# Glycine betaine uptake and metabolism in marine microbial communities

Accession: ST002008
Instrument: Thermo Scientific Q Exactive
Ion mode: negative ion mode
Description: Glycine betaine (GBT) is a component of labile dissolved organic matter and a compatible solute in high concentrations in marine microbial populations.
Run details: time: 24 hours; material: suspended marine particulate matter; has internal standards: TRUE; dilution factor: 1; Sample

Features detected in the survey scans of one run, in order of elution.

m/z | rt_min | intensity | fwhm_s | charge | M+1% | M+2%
61.0099 | 19.74 | 1.1e5 | 7 | - | - | -
98.0347 | 19.76 | 1.4e5 | 14 | - | - | -
253.9026 | 19.79 | 1.8e5 | 11 | - | - | -
101.0232 | 19.79 | 1.3e5 | 16 | - | - | -
114.9351 | 19.79 | 1.2e5 | 22 | - | - | -
200.0572 | 19.79 | 9.3e4 | 11 | - | - | -
69.0082 | 19.81 | 2.1e5 | 12 | - | - | -
112.9981 | 19.81 | 1.1e5 | 9 | - | - | -
67.0290 | 19.82 | 1.5e5 | 9 | - | - | -
210.0780 | 19.82 | 1.4e5 | 14 | - | - | -
104.0242 | 19.82 | 1.1e5 | 8 | - | - | -
138.0186 | 19.84 | 1.7e5 | 10 | - | - | -
190.9743 | 19.84 | 1.4e5 | 44 | - | - | -
274.9090 | 19.84 | 1.0e5 | 9 | - | - | -
133.9840 | 19.84 | 1.0e5 | 17 | - | - | -
187.0619 | 19.85 | 4.4e5 | 6 | - | - | -
108.0385 | 19.85 | 2.6e5 | 10 | - | - | -
229.0842 | 19.85 | 1.7e5 | 16 | - | - | -
135.0302 | 19.85 | 1.6e5 | 9 | - | - | -
196.0622 | 19.85 | 1.5e5 | 10 | - | - | -
200.0936 | 19.85 | 1.1e5 | 13 | - | - | -
60.9668 | 19.87 | 8.7e5 | 4 | - | - | -
61.0172 | 19.87 | 5.7e5 | 13 | - | - | -
162.9593 | 19.87 | 1.1e5 | 13 | - | - | -
100.9844 | 19.89 | 3.9e5 | 111 | - | - | -
173.0824 | 19.90 | 2.4e5 | 14 | - | - | -
162.0776 | 19.90 | 1.5e5 | 17 | - | - | -
339.9041 | 19.92 | 1.0e5 | 7 | - | - | -
346.8776 | 19.93 | 9.6e4 | 14 | - | - | -
61.0269 | 19.95 | 3.1e5 | 22 | - | - | -
60.9572 | 19.95 | 2.6e5 | 11 | - | - | -
61.0086 | 19.95 | 1.6e5 | 19 | - | - | -
108.0555 | 19.96 | 2.0e5 | 15 | - | - | -
227.8874 | 19.98 | 1.5e5 | 20 | - | - | -
213.0883 | 19.98 | 9.8e4 | 9 | - | - | -
116.0243 | 20.00 | 2.3e5 | 31 | - | - | -
110.0236 | 20.00 | 1.1e5 | 18 | - | - | -
82.0286 | 20.01 | 9.7e5 | 8 | - | - | -
150.0663 | 20.01 | 8.0e5 | 18 | - | - | -
159.0667 | 20.01 | 7.8e5 | 4 | - | - | -
130.0400 | 20.01 | 7.7e5 | 8 | - | - | -
105.0446 | 20.01 | 7.7e5 | 13 | - | - | -
118.0399 | 20.01 | 7.6e5 | 9 | - | - | -
157.0511 | 20.01 | 6.5e5 | 9 | - | - | -
133.0509 | 20.01 | 5.9e5 | 21 | - | - | -
124.0505 | 20.01 | 5.8e5 | 17 | - | - | -
186.0778 | 20.01 | 5.1e5 | 13 | - | - | -
190.0728 | 20.01 | 3.2e5 | 10 | - | - | -
160.0620 | 20.01 | 2.7e5 | 12 | - | - | -
139.0502 | 20.01 | 2.6e5 | 15 | - | - | -
96.0555 | 20.01 | 2.5e5 | 27 | - | - | -
191.0568 | 20.01 | 2.5e5 | 29 | - | - | -
188.0571 | 20.01 | 2.4e5 | 16 | - | - | -
184.0622 | 20.01 | 2.4e5 | 8 | - | - | -
150.0299 | 20.01 | 2.3e5 | 11 | - | - | -
135.0302 | 20.01 | 2.2e5 | 14 | - | - | -
104.0242 | 20.01 | 2.0e5 | 7 | - | - | -
193.0724 | 20.01 | 1.9e5 | 35 | - | - | -
138.0298 | 20.01 | 1.7e5 | 13 | - | - | -
151.0616 | 20.01 | 1.7e5 | 17 | - | - | -
183.0668 | 20.01 | 1.5e5 | 9 | - | - | -
141.0295 | 20.01 | 1.4e5 | 9 | - | - | -
214.9334 | 20.01 | 1.2e5 | 26 | - | - | -
177.0774 | 20.03 | 3.5e5 | 27 | - | - | -
98.0347 | 20.03 | 1.9e5 | 25 | - | - | -
63.9994 | 20.03 | 1.8e5 | 6 | - | - | -
185.0825 | 20.03 | 1.1e5 | 7 | - | - | -
206.9520 | 20.04 | 2.3e5 | 15 | - | - | -
272.9243 | 20.06 | 2.0e5 | 94 | - | - | -
164.0821 | 20.07 | 1.3e5 | 25 | - | - | -
304.9204 | 20.09 | 1.4e5 | 26 | - | - | -
76.9868 | 20.11 | 3.8e5 | 9 | - | - | -
111.0188 | 20.11 | 3.8e5 | 14 | - | - | -
101.0344 | 20.11 | 1.8e5 | 27 | - | - | -
137.0459 | 20.11 | 1.5e5 | 12 | - | - | -
112.0393 | 20.11 | 1.4e5 | 10 | - | - | -
265.9102 | 20.12 | 2.1e5 | 31 | - | - | -
172.0621 | 20.15 | 2.9e5 | 11 | - | - | -
201.0777 | 20.15 | 2.4e5 | 18 | - | - | -
228.0888 | 20.15 | 2.0e5 | 16 | - | - | -
120.0192 | 20.15 | 1.9e5 | 48 | - | - | -
127.0502 | 20.15 | 1.8e5 | 27 | - | - | -
253.9024 | 20.15 | 1.5e5 | 14 | - | - | -
225.0889 | 20.15 | 1.4e5 | 22 | - | - | -
84.0272 | 20.15 | 1.4e5 | 8 | - | - | -
191.0932 | 20.15 | 1.3e5 | 17 | - | - | -
217.0725 | 20.15 | 1.2e5 | 11 | - | - | -
158.0463 | 20.15 | 1.1e5 | 8 | - | - | -
107.0240 | 20.17 | 6.1e5 | 8 | - | - | -
108.0192 | 20.17 | 6.1e5 | 7 | - | - | -
90.0085 | 20.17 | 5.6e5 | 8 | - | - | -
93.0082 | 20.17 | 5.5e5 | 4 | - | - | -
69.0081 | 20.17 | 3.5e5 | 14 | - | - | -
173.0461 | 20.17 | 2.5e5 | 47 | - | - | -
72.9919 | 20.17 | 1.8e5 | 16 | - | - | -
157.0115 | 20.17 | 1.3e5 | 14 | - | - | -
110.0348 | 20.18 | 4.5e5 | 10 | - | - | -
76.0027 | 20.18 | 3.2e5 | 15 | - | - | -
67.0289 | 20.18 | 2.9e5 | 19 | - | - | -
102.0548 | 20.18 | 1.1e5 | 8 | - | - | -
210.0781 | 20.20 | 2.6e5 | 14 | - | - | -
100.0028 | 20.20 | 1.5e5 | 25 | - | - | -
200.0936 | 20.20 | 1.3e5 | 8 | - | - | -
146.0543 | 20.20 | 1.3e5 | 20 | - | - | -
61.0173 | 20.22 | 4.4e5 | 11 | - | - | -
314.8813 | 20.22 | 1.2e5 | 8 | - | - | -
138.0186 | 20.23 | 1.7e5 | 26 | - | - | -
60.9735 | 20.25 | 1.8e5 | 8 | - | - | -
190.9743 | 20.25 | 1.6e5 | 18 | - | - | -
61.0016 | 20.26 | 9.4e5 | 9 | - | - | -
60.8695 | 20.28 | 7.8e5 | 10 | - | - | -
248.9223 | 20.28 | 1.5e5 | 7 | - | - | -
214.9334 | 20.28 | 1.1e5 | 9 | - | - | -
135.9441 | 20.30 | 1.3e5 | 18 | - | - | -
225.0891 | 20.30 | 1.2e5 | 6 | - | - | -
151.0504 | 20.30 | 1.2e5 | 8 | - | - | -
114.9351 | 20.31 | 1.6e5 | 27 | - | - | -
117.0185 | 20.33 | 1.8e5 | 72 | - | - | -
96.9686 | 20.33 | 1.6e5 | 21 | - | - | -
107.0239 | 20.34 | 9.3e5 | 7 | - | - | -
107.0432 | 20.34 | 5.4e5 | 8 | - | - | -
149.0459 | 20.34 | 5.2e5 | 8 | - | - | -
93.0082 | 20.34 | 4.5e5 | 8 | - | - | -
138.0662 | 20.34 | 4.3e5 | 10 | - | - | -
134.0714 | 20.34 | 3.0e5 | 9 | - | - | -
138.0298 | 20.34 | 2.8e5 | 6 | - | - | -
108.0555 | 20.34 | 2.0e5 | 6 | - | - | -
191.0931 | 20.34 | 2.0e5 | 7 | - | - | -
133.0590 | 20.34 | 1.7e5 | 57 | - | - | -
185.0827 | 20.34 | 1.5e5 | 9 | - | - | -
112.0393 | 20.34 | 1.4e5 | 8 | - | - | -
164.0821 | 20.34 | 1.3e5 | 7 | - | - | -
92.0323 | 20.34 | 8.5e4 | 8 | - | - | -
245.9135 | 20.36 | 1.1e5 | 11 | - | - | -
76.9868 | 20.37 | 5.6e5 | 5 | - | - | -
67.0289 | 20.37 | 2.7e5 | 9 | - | - | -
179.0568 | 20.37 | 1.7e5 | 8 | - | - | -
115.0138 | 20.37 | 1.5e5 | 8 | - | - | -
73.0156 | 20.37 | 1.5e5 | 10 | - | - | -
141.0296 | 20.37 | 1.1e5 | 6 | - | - | -
215.0738 | 20.41 | 2.4e5 | 49 | - | - | -
253.9026 | 20.41 | 1.8e5 | 23 | - | - | -
80.0105 | 20.41 | 1.5e5 | 6 | - | - | -
88.0028 | 20.42 | 1.5e5 | 38 | - | - | -
244.9035 | 20.48 | 2.0e5 | 11 | - | - | -
171.1383 | 20.48 | 1.8e5 | 40 | - | - | -
265.9101 | 20.52 | 1.9e5 | 54 | - | - | -
304.9203 | 20.52 | 1.2e5 | 7 | - | - | -
249.9701 | 20.53 | 1.4e5 | 55 | - | - | -
165.0186 | 20.53 | 1.1e5 | 22 | - | - | -
94.9794 | 20.56 | 7.5e5 | 95 | - | - | -
210.0782 | 20.56 | 2.3e5 | 13 | - | - | -
214.9334 | 20.56 | 9.6e4 | 8 | - | - | -
239.1053 | 20.56 | 8.7e4 | 11 | - | - | -
213.0728 | 20.58 | 1.5e5 | 22 | - | - | -
133.0509 | 20.59 | 9.9e5 | 6 | - | - | -
150.0663 | 20.59 | 9.9e5 | 15 | - | - | -
118.0399 | 20.59 | 9.7e5 | 11 | - | - | -
157.0511 | 20.59 | 9.6e5 | 25 | - | - | -
159.0667 | 20.59 | 9.5e5 | 7 | - | - | -
99.0188 | 20.59 | 9.4e5 | 4 | - | - | -
86.0235 | 20.59 | 8.6e5 | 41 | - | - | -
125.0345 | 20.59 | 7.4e5 | 11 | - | - | -
121.0396 | 20.59 | 7.4e5 | 11 | - | - | -
76.0027 | 20.59 | 7.3e5 | 8 | - | - | -
162.0664 | 20.59 | 7.2e5 | 15 | - | - | -
111.0188 | 20.59 | 6.9e5 | 5 | - | - | -
138.0662 | 20.59 | 6.9e5 | 5 | - | - | -
97.0395 | 20.59 | 6.7e5 | 4 | - | - | -
149.0459 | 20.59 | 6.6e5 | 7 | - | - | -
137.0347 | 20.59 | 6.4e5 | 6 | - | - | -
152.0456 | 20.59 | 6.1e5 | 4 | - | - | -
166.0614 | 20.59 | 6.0e5 | 6 | - | - | -
177.0774 | 20.59 | 5.8e5 | 7 | - | - | -
161.0460 | 20.59 | 5.7e5 | 8 | - | - | -
113.0345 | 20.59 | 5.6e5 | 6 | - | - | -
146.0350 | 20.59 | 5.5e5 | 5 | - | - | -
150.0300 | 20.59 | 5.4e5 | 5 | - | - | -
123.0188 | 20.59 | 5.0e5 | 5 | - | - | -
133.0396 | 20.59 | 4.9e5 | 6 | - | - | -
96.0079 | 20.59 | 4.8e5 | 7 | - | - | -
160.0507 | 20.59 | 4.8e5 | 10 | - | - | -
119.0240 | 20.59 | 4.7e5 | 8 | - | - | -
202.0730 | 20.59 | 4.7e5 | 8 | - | - | -
190.0728 | 20.59 | 4.4e5 | 5 | - | - | -
178.0614 | 20.59 | 4.3e5 | 6 | - | - | -
198.0779 | 20.59 | 4.3e5 | 12 | - | - | -
184.0622 | 20.59 | 3.8e5 | 5 | - | - | -
139.0502 | 20.59 | 3.8e5 | 4 | - | - | -
146.0714 | 20.59 | 3.7e5 | 7 | - | - | -
147.0303 | 20.59 | 3.7e5 | 6 | - | - | -
216.0887 | 20.59 | 3.5e5 | 12 | - | - | -
201.0776 | 20.59 | 3.4e5 | 13 | - | - | -
117.0193 | 20.59 | 3.0e5 | 9 | - | - | -
134.0714 | 20.59 | 2.9e5 | 13 | - | - | -
160.0620 | 20.59 | 2.9e5 | 5 | - | - | -
89.0133 | 20.59 | 2.8e5 | 10 | - | - | -
205.0726 | 20.59 | 2.7e5 | 12 | - | - | -
179.0567 | 20.59 | 2.7e5 | 15 | - | - | -
193.0725 | 20.59 | 2.6e5 | 6 | - | - | -
100.0029 | 20.59 | 2.6e5 | 7 | - | - | -
72.9919 | 20.59 | 2.6e5 | 8 | - | - | -
191.0569 | 20.59 | 2.5e5 | 16 | - | - | -
174.0666 | 20.59 | 2.5e5 | 8 | - | - | -
110.0235 | 20.59 | 2.5e5 | 13 | - | - | -
165.0773 | 20.59 | 2.5e5 | 8 | - | - | -
161.0824 | 20.59 | 2.4e5 | 17 | - | - | -
191.0932 | 20.59 | 2.3e5 | 15 | - | - | -
169.0511 | 20.59 | 2.3e5 | 8 | - | - | -
108.0555 | 20.59 | 2.2e5 | 33 | - | - | -
185.0824 | 20.59 | 2.1e5 | 13 | - | - | -
151.0616 | 20.59 | 2.1e5 | 13 | - | - | -
135.0665 | 20.59 | 2.0e5 | 11 | - | - | -
204.0887 | 20.59 | 2.0e5 | 10 | - | - | -
203.0933 | 20.59 | 2.0e5 | 11 | - | - | -
159.0304 | 20.59 | 1.9e5 | 8 | - | - | -
176.0458 | 20.59 | 1.8e5 | 8 | - | - | -
156.0558 | 20.59 | 1.8e5 | 11 | - | - | -
200.0935 | 20.59 | 1.7e5 | 7 | - | - | -
119.0603 | 20.59 | 1.6e5 | 8 | - | - | -
149.0349 | 20.59 | 1.6e5 | 7 | - | - | -
141.0296 | 20.59 | 1.5e5 | 14 | - | - | -
255.0999 | 20.59 | 1.5e5 | 12 | - | - | -
164.0821 | 20.59 | 1.3e5 | 12 | - | - | -
227.8857 | 20.63 | 2.0e5 | 43 | - | - | -
236.9147 | 20.64 | 1.2e5 | 8 | - | - | -
133.9840 | 20.64 | 1.1e5 | 26 | - | - | -
147.0666 | 20.67 | 5.9e5 | 16 | - | - | -
187.0619 | 20.67 | 5.2e5 | 10 | - | - | -
144.0556 | 20.67 | 3.5e5 | 5 | - | - | -
116.0243 | 20.67 | 3.5e5 | 8 | - | - | -
138.0299 | 20.67 | 2.4e5 | 7 | - | - | -
135.0302 | 20.67 | 2.1e5 | 6 | - | - | -
188.0572 | 20.67 | 2.1e5 | 12 | - | - | -
203.0569 | 20.67 | 1.3e5 | 5 | - | - | -
133.0591 | 20.69 | 1.6e5 | 19 | - | - | -
338.8964 | 20.69 | 8.4e4 | 6 | - | - | -
84.0191 | 20.70 | 2.1e5 | 6 | - | - | -
214.9334 | 20.70 | 1.2e5 | 9 | - | - | -
105.9347 | 20.74 | 1.3e5 | 18 | - | - | -
248.9223 | 20.74 | 1.2e5 | 8 | - | - | -
148.9609 | 20.75 | 3.8e5 | 135 | - | - | -
172.9761 | 20.75 | 2.3e5 | 148 | - | - | -
132.9833 | 20.77 | 3.8e5 | 371 | - | - | -
190.9743 | 20.77 | 1.5e5 | 28 | - | - | -
114.9351 | 20.77 | 1.5e5 | 6 | - | - | -
162.9593 | 20.78 | 1.2e5 | 9 | - | - | -
61.0172 | 20.80 | 8.4e5 | 9 | - | - | -
140.9646 | 20.80 | 3.2e5 | 80 | - | - | -
205.1593 | 20.80 | 1.5e5 | 17 | - | - | -
156.9422 | 20.81 | 3.4e5 | 42 | - | - | -
61.0270 | 20.81 | 3.0e5 | 15 | - | - | -
72.9919 | 20.83 | 1.5e5 | 18 | - | - | -
73.0156 | 20.83 | 1.5e5 | 13 | - | - | -
205.0726 | 20.85 | 2.6e5 | 8 | - | - | -
173.0460 | 20.86 | 3.0e5 | 25 | - | - | -
183.0669 | 20.86 | 2.0e5 | 28 | - | - | -
157.0114 | 20.88 | 1.4e5 | 9 | - | - | -
66.0085 | 20.89 | 9.5e5 | 8 | - | - | -
121.0508 | 20.89 | 9.2e5 | 12 | - | - | -
107.0239 | 20.89 | 9.1e5 | 8 | - | - | -
149.0458 | 20.89 | 7.7e5 | 7 | - | - | -
108.0191 | 20.89 | 6.9e5 | 10 | - | - | -
93.0082 | 20.89 | 6.4e5 | 7 | - | - | -
189.0776 | 20.89 | 6.4e5 | 12 | - | - | -
107.0432 | 20.89 | 6.2e5 | 11 | - | - | -
147.0667 | 20.89 | 5.4e5 | 12 | - | - | -
187.0619 | 20.89 | 5.0e5 | 10 | - | - | -
166.0614 | 20.89 | 4.5e5 | 10 | - | - | -
216.0887 | 20.89 | 4.4e5 | 8 | - | - | -
201.0777 | 20.89 | 4.1e5 | 8 | - | - | -
191.0567 | 20.89 | 3.7e5 | 4 | - | - | -
150.0298 | 20.89 | 3.5e5 | 8 | - | - | -
116.0243 | 20.89 | 3.3e5 | 10 | - | - | -
185.0825 | 20.89 | 3.0e5 | 5 | - | - | -
151.0503 | 20.89 | 2.7e5 | 10 | - | - | -
135.0554 | 20.89 | 2.7e5 | 8 | - | - | -
228.0887 | 20.89 | 2.6e5 | 13 | - | - | -
193.0725 | 20.89 | 2.6e5 | 10 | - | - | -
210.0780 | 20.89 | 2.6e5 | 8 | - | - | -
178.0615 | 20.89 | 2.6e5 | 8 | - | - | -
188.0570 | 20.89 | 2.3e5 | 8 | - | - | -
134.0713 | 20.89 | 2.3e5 | 10 | - | - | -
89.0133 | 20.89 | 2.2e5 | 15 | - | - | -
200.0935 | 20.89 | 2.2e5 | 8 | - | - | -
179.0567 | 20.89 | 2.1e5 | 10 | - | - | -
191.0933 | 20.89 | 2.0e5 | 14 | - | - | -
204.0885 | 20.89 | 2.0e5 | 11 | - | - | -
147.0303 | 20.89 | 1.8e5 | 8 | - | - | -
218.0679 | 20.89 | 1.7e5 | 8 | - | - | -
174.0776 | 20.89 | 1.7e5 | 8 | - | - | -
132.0193 | 20.89 | 1.5e5 | 8 | - | - | -
203.0934 | 20.89 | 1.4e5 | 8 | - | - | -
168.0406 | 20.89 | 1.4e5 | 8 | - | - | -
229.0840 | 20.89 | 1.3e5 | 7 | - | - | -
110.0235 | 20.89 | 1.3e5 | 18 | - | - | -
61.0036 | 20.91 | 2.9e5 | 21 | - | - | -
119.0604 | 20.92 | 1.6e5 | 8 | - | - | -
61.0367 | 20.92 | 1.3e5 | 11 | - | - | -
272.9242 | 20.96 | 1.9e5 | 51 | - | - | -
80.0105 | 20.96 | 1.6e5 | 22 | - | - | -
203.9286 | 20.96 | 1.5e5 | 6 | - | - | -
76.9868 | 20.97 | 3.1e5 | 6 | - | - | -
143.1067 | 20.97 | 3.0e5 | 33 | - | - | -
222.9145 | 20.97 | 2.1e5 | 63 | - | - | -
135.0188 | 20.97 | 7.7e4 | 7 | - | - | -
245.9138 | 20.99 | 1.3e5 | 9 | - | - | -
60.9570 | 21.00 | 2.6e5 | 25 | - | - | -
214.0806 | 21.03 | 1.1e5 | 8 | - | - | -
286.8887 | 21.07 | 1.4e5 | 7 | - | - | -
60.9733 | 21.08 | 1.7e5 | 12 | - | - | -
210.0780 | 21.08 | 1.1e5 | 10 | - | - | -
60.9664 | 21.10 | 6.4e5 | 5 | - | - | -
61.0059 | 21.11 | 2.4e5 | 33 | - | - | -
60.9740 | 21.11 | 1.7e5 | 8 | - | - | -
339.9044 | 21.11 | 1.1e5 | 9 | - | - | -
114.9351 | 21.14 | 1.6e5 | 19 | - | - | -
294.9055 | 21.16 | 1.1e5 | 5 | - | - | -
61.0165 | 21.18 | 7.5e5 | 7 | - | - | -
60.8695 | 21.18 | 7.1e5 | 11 | - | - | -
61.0044 | 21.18 | 3.2e5 | 13 | - | - | -
60.9784 | 21.18 | 2.5e5 | 30 | - | - | -
228.0888 | 21.18 | 1.3e5 | 17 | - | - | -
100.0028 | 21.18 | 1.3e5 | 4 | - | - | -
60.9667 | 21.19 | 9.1e5 | 18 | - | - | -
61.1145 | 21.19 | 7.7e5 | 7 | - | - | -
306.8846 | 21.19 | 1.1e5 | 9 | - | - | -
157.0511 | 21.21 | 6.9e5 | 26 | - | - | -
201.0777 | 21.21 | 3.2e5 | 14 | - | - | -
89.0132 | 21.21 | 1.9e5 | 12 | - | - | -
151.0503 | 21.21 | 1.7e5 | 17 | - | - | -
191.0569 | 21.21 | 1.6e5 | 23 | - | - | -
98.0348 | 21.21 | 1.3e5 | 14 | - | - | -
135.0302 | 21.21 | 1.3e5 | 23 | - | - | -
104.0242 | 21.21 | 1.1e5 | 4 | - | - | -
110.0235 | 21.21 | 1.1e5 | 15 | - | - | -
110.0429 | 21.22 | 2.0e5 | 21 | - | - | -
227.8850 | 21.22 | 2.0e5 | 12 | - | - | -
88.0392 | 21.22 | 1.3e5 | 7 | - | - | -
129.0294 | 21.22 | 1.1e5 | 17 | - | - | -
255.1001 | 21.24 | 8.9e4 | 9 | - | - | -
204.0885 | 21.25 | 1.2e5 | 8 | - | - | -
141.0004 | 21.25 | 1.0e5 | 10 | - | - | -
75.9934 | 21.27 | 3.0e5 | 48 | - | - | -
232.9238 | 21.27 | 1.6e5 | 7 | - | - | -
162.9592 | 21.30 | 1.1e5 | 10 | - | - | -
339.9047 | 21.30 | 1.0e5 | 8 | - | - | -
200.0937 | 21.32 | 1.5e5 | 14 | - | - | -
119.0603 | 21.32 | 1.4e5 | 10 | - | - | -
203.0933 | 21.32 | 1.2e5 | 19 | - | - | -
191.0933 | 21.32 | 1.1e5 | 15 | - | - | -
61.0359 | 21.33 | 2.7e5 | 16 | - | - | -
105.9347 | 21.33 | 1.5e5 | 37 | - | - | -
122.0348 | 21.35 | 8.9e5 | 9 | - | - | -
115.0137 | 21.35 | 1.4e5 | 8 | - | - | -
158.0464 | 21.35 | 1.2e5 | 6 | - | - | -
205.0727 | 21.35 | 1.1e5 | 8 | - | - | -
84.0272 | 21.35 | 9.7e4 | 9 | - | - | -
112.0392 | 21.35 | 9.2e4 | 9 | - | - | -
203.9283 | 21.37 | 1.7e5 | 16 | - | - | -
133.0590 | 21.37 | 1.5e5 | 11 | - | - | -
94.9918 | 21.38 | 2.7e5 | 26 | - | - | -
253.9024 | 21.38 | 1.5e5 | 27 | - | - | -
141.0294 | 21.38 | 8.5e4 | 12 | - | - | -
129.0295 | 21.40 | 1.2e5 | 4 | - | - | -
304.9206 | 21.40 | 1.1e5 | 18 | - | - | -
61.0173 | 21.41 | 5.6e5 | 9 | - | - | -
61.0043 | 21.41 | 2.0e5 | 20 | - | - | -
213.0725 | 21.41 | 1.4e5 | 11 | - | - | -
67.0289 | 21.43 | 2.3e5 | 9 | - | - | -
61.0271 | 21.44 | 3.4e5 | 21 | - | - | -
96.9686 | 21.44 | 2.4e5 | 9 | - | - | -
227.8851 | 21.49 | 2.1e5 | 14 | - | - | -
265.9103 | 21.49 | 1.6e5 | 8 | - | - | -
134.9809 | 21.49 | 1.3e5 | 6 | - | - | -
165.0774 | 21.51 | 1.8e5 | 11 | - | - | -
160.0620 | 21.52 | 2.3e5 | 5 | - | - | -
149.0540 | 21.52 | 1.2e5 | 6 | - | - | -
97.0395 | 21.54 | 6.2e5 | 5 | - | - | -
